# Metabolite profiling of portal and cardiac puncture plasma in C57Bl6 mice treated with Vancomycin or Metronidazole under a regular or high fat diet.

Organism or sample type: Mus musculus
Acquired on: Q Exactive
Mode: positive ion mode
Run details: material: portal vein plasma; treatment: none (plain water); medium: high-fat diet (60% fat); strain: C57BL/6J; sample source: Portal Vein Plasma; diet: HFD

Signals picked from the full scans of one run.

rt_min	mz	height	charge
8.93	141.065	9.0e5	-
8.93	102.033	4.5e5	-
8.93	273.952	3.5e5	-
8.93	84.959	2.2e6	-
8.93	99.531	3.0e5	-
8.94	126.989	4.0e5	-
8.94	143.996	2.8e6	1
8.94	185.022	1.4e6	1
8.95	118.085	8.7e5	-
8.95	193.973	5.5e5	-
8.95	296.968	2.5e5	-
8.95	243.181	7.8e5	2
8.95	168.015	5.6e5	-
8.95	176.164	2.5e5	-
8.96	102.127	7.2e5	-
8.96	208.038	1.1e6	-
8.97	606.867	2.1e5	-
8.99	138.054	3.4e5	1
8.99	341.288	8.8e5	1
9.00	102.127	6.3e5	-
9.00	606.365	3.8e5	-
9.00	315.248	3.0e5	1
9.00	173.077	3.0e5	1
9.02	650.390	1.1e6	1
9.04	119.093	2.1e5	-
9.04	127.122	3.6e5	-
9.05	650.892	7.2e5	-
9.05	81.017	3.6e5	-
9.05	102.033	2.7e5	-
9.06	165.577	2.1e5	-
9.06	330.145	4.6e5	-
9.08	156.041	1.4e6	-
9.08	119.083	1.7e6	-
9.08	273.119	3.9e5	-
9.08	102.033	3.2e5	-
9.08	99.531	2.1e5	-
9.09	294.211	7.0e5	1
9.09	628.377	4.1e5	2
9.12	276.201	2.7e6	1
9.12	177.134	2.1e5	-
9.13	173.091	8.5e5	1
9.14	100.111	2.3e5	-
9.15	84.959	7.8e5	-
9.15	141.113	5.6e5	1
9.16	672.403	7.6e5	2
9.16	100.075	2.6e5	-
9.16	158.026	1.0e6	-
9.16	102.127	7.0e5	-
9.17	119.089	1.5e6	-
9.18	278.216	2.4e5	1
9.18	243.181	2.7e5	2
9.19	102.127	6.4e5	-
9.20	140.105	8.1e5	-
9.23	241.029	3.2e5	-
9.24	84.959	6.3e5	-
9.24	140.603	2.6e5	-
9.25	276.099	2.3e5	1
9.25	694.917	4.6e5	-
9.25	650.390	3.7e5	2
9.25	175.107	3.2e5	1
9.26	110.581	3.9e5	-
9.27	140.606	1.6e6	-
9.27	140.603	3.7e5	-
9.27	279.202	7.1e5	1
9.28	132.101	3.3e5	-
9.29	694.415	6.1e5	1
9.29	292.196	3.2e5	-
9.29	95.060	2.5e5	-
9.29	140.603	3.7e5	-
9.31	144.101	2.0e5	1
9.31	287.140	2.0e6	1
9.31	468.956	2.3e5	1
9.35	178.058	6.5e5	-
9.35	84.959	4.8e5	-
9.35	110.071	3.0e5	-
9.37	102.127	6.2e5	-
9.37	116.070	3.9e5	-
9.38	148.042	6.5e5	-
9.41	167.012	2.6e6	-
9.41	162.111	1.1e6	-
9.41	716.429	4.4e5	2
9.41	212.102	2.1e5	1
9.42	116.070	1.5e6	1
9.42	162.111	9.3e5	-
9.42	115.086	4.7e5	1
9.42	483.631	3.3e5	3
9.43	75.099	2.9e5	-
9.45	89.107	5.3e5	-
9.45	84.959	4.2e5	-
9.45	72.080	3.7e5	-
9.47	167.012	2.4e6	-
9.48	102.127	6.1e5	-
9.48	118.086	1.1e6	-
9.49	116.070	1.0e6	-
9.49	189.134	1.8e6	1
9.49	129.101	3.9e5	-
9.50	118.086	1.1e6	-
9.50	291.010	2.6e5	-
9.50	116.070	1.3e6	-
9.51	84.959	4.1e5	-
